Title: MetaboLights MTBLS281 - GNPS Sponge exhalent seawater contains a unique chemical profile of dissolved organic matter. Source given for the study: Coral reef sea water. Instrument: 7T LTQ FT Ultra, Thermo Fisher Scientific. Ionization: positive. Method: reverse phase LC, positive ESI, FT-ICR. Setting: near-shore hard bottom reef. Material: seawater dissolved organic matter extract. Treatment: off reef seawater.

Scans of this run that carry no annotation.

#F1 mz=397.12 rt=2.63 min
m/z (Th):
388.113; 380.034; 379.094; 378.468; 361.125; 353.113; 352.302; 351.064; 337.141; 335.065
height:
6; 24; 100; 12; 18; 17; 5; 13; 4; 12

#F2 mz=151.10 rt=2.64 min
m/z (Th):
141.990; 134.088; 132.876; 123.038; 111.012; 109.912; 109.054; 106.970; 94.931; 88.898
height:
5; 3; 78; 7; 3; 6; 8; 13; 3; 100

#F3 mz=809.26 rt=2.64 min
m/z (Th):
791.135; 790.367; 789.757; 765.267; 720.186; 702.233; 606.259; 605.187; 532.259; 420.147
height:
100; 49; 6; 6; 6; 9; 24; 11; 8; 6

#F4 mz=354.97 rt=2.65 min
m/z (Th):
338.011; 337.040; 336.129; 318.987; 318.143; 311.173; 310.107; 309.130; 308.120; 295.142
height:
15; 100; 62; 11; 7; 13; 8; 15; 10; 7

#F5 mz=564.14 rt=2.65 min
m/z (Th):
547.121; 546.057; 545.168; 529.049; 528.191; 520.136; 519.274; 518.314; 502.253; 352.068
height:
21; 100; 47; 13; 9; 19; 17; 10; 14; 7

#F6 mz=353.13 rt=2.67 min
m/z (Th):
336.090; 335.068; 334.120; 317.058; 309.173; 308.188; 307.113; 306.147; 292.125; 291.153
height:
26; 100; 33; 12; 18; 10; 13; 6; 10; 7

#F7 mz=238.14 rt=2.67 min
m/z (Th):
220.967; 220.030; 210.090; 194.103; 192.081; 180.100; 178.987; 178.064; 176.092; 152.090
height:
10; 100; 5; 9; 10; 6; 6; 6; 7; 7

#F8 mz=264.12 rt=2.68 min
m/z (Th):
247.093; 246.074; 236.181; 228.020; 220.043; 219.029; 218.002; 205.078; 204.027; 202.057
height:
14; 100; 7; 7; 25; 8; 26; 6; 8; 10

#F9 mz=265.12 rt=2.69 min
m/z (Th):
265.117; 248.096; 247.012; 237.051; 229.054; 221.069; 219.038; 205.069; 203.115; 122.027
height:
56; 18; 100; 11; 9; 16; 17; 8; 8; 9

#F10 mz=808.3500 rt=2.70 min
m/z (Th):
791.176; 790.295; 777.694; 772.044; 719.067; 700.981; 605.272; 579.342; 516.258; 445.228
height:
4; 100; 5; 8; 6; 13; 45; 4; 5; 4

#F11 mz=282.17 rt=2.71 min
m/z (Th):
282.168; 265.077; 264.106; 254.191; 246.047; 238.068; 236.017; 222.137; 220.116; 194.035
height:
17; 11; 100; 4; 15; 11; 13; 8; 10; 4

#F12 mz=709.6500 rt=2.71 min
m/z (Th):
692.234; 691.724; 691.117; 681.174; 674.099; 673.042; 666.248; 665.138; 664.228; 663.422
height:
88; 19; 100; 17; 15; 36; 31; 19; 15; 12

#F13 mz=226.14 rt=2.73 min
m/z (Th):
209.044; 208.030; 198.157; 190.106; 184.119; 182.013; 180.026; 168.071; 167.142; 166.028
height:
15; 100; 14; 8; 9; 11; 20; 7; 4; 13

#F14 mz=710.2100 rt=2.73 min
m/z (Th):
693.086; 691.963; 691.350; 674.117; 666.084; 657.038; 649.403; 622.338; 523.028; 521.475
height:
16; 100; 17; 31; 25; 10; 10; 20; 9; 11

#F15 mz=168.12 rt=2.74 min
m/z (Th):
151.013; 149.997; 139.963; 137.982; 125.926; 125.004; 123.924; 121.887; 111.953; 97.966
height:
100; 54; 21; 9; 77; 6; 14; 7; 15; 6

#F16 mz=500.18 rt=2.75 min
m/z (Th):
490.593; 483.069; 482.170; 464.831; 464.116; 456.181; 455.188; 454.123; 438.167; 420.196
height:
5; 27; 100; 15; 18; 15; 7; 9; 7; 5

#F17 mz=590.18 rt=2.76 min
m/z (Th):
573.061; 572.152; 571.231; 554.757; 553.848; 547.387; 546.229; 545.331; 528.274; 485.142
height:
30; 100; 11; 19; 11; 7; 18; 7; 15; 6

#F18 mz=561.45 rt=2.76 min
m/z (Th):
545.139; 544.085; 543.040; 526.035; 524.999; 518.235; 517.342; 515.216; 499.222; 473.089
height:
9; 78; 100; 9; 16; 14; 20; 9; 7; 8

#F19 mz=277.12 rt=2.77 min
m/z (Th):
277.122; 260.041; 259.052; 249.059; 241.208; 235.233; 233.218; 232.062; 231.133; 216.188
height:
40; 26; 100; 10; 6; 15; 18; 9; 17; 6

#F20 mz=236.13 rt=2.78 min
m/z (Th):
219.070; 218.036; 208.035; 204.069; 200.113; 194.002; 192.063; 190.001; 180.206; 175.953
height:
14; 100; 12; 12; 8; 9; 21; 17; 9; 13

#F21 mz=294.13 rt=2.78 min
m/z (Th):
277.093; 276.091; 275.112; 266.124; 258.133; 250.094; 249.142; 248.043; 234.082; 232.124
height:
26; 100; 15; 6; 11; 15; 10; 19; 16; 12

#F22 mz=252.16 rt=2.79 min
m/z (Th):
235.099; 234.049; 224.042; 208.084; 206.112; 194.189; 192.088; 180.042; 166.036; 135.950
height:
15; 100; 9; 21; 16; 6; 18; 11; 16; 38

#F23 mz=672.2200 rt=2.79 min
m/z (Th):
655.195; 654.230; 653.484; 636.779; 635.825; 628.205; 626.107; 614.334; 600.309; 440.677
height:
20; 100; 9; 21; 29; 22; 15; 14; 9; 11

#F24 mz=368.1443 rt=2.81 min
m/z (Th):
351.099; 350.058; 349.060; 332.145; 324.174; 323.161; 322.195; 318.139; 308.113; 307.143
height:
22; 100; 15; 11; 16; 5; 12; 6; 9; 6

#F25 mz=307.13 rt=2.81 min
m/z (Th):
290.131; 289.105; 288.188; 263.126; 262.103; 261.078; 248.066; 247.127; 246.118; 245.067
height:
32; 100; 41; 20; 20; 18; 10; 9; 7; 10

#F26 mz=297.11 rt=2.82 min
m/z (Th):
280.213; 279.132; 278.162; 269.040; 261.079; 253.004; 252.185; 250.995; 250.149; 237.094
height:
17; 100; 36; 7; 8; 13; 12; 15; 9; 8

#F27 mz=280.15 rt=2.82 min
m/z (Th):
263.071; 262.080; 252.083; 244.056; 236.060; 235.029; 234.146; 220.128; 218.046; 163.993
height:
20; 100; 9; 11; 20; 9; 27; 15; 12; 23

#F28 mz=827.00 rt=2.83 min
m/z (Th):
817.620; 809.114; 808.247; 804.898; 795.203; 790.273; 783.130; 782.254; 765.239; 709.454
height:
15; 100; 94; 20; 33; 14; 33; 15; 19; 15

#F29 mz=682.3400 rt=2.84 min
m/z (Th):
665.203; 664.147; 663.228; 646.109; 639.245; 638.260; 632.085; 621.516; 587.189; 548.971
height:
34; 100; 9; 17; 13; 18; 6; 9; 6; 6

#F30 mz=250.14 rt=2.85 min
m/z (Th):
240.802; 233.061; 232.012; 222.082; 208.176; 206.093; 204.080; 201.021; 190.072; 169.117
height:
6; 12; 100; 15; 5; 15; 13; 15; 8; 5
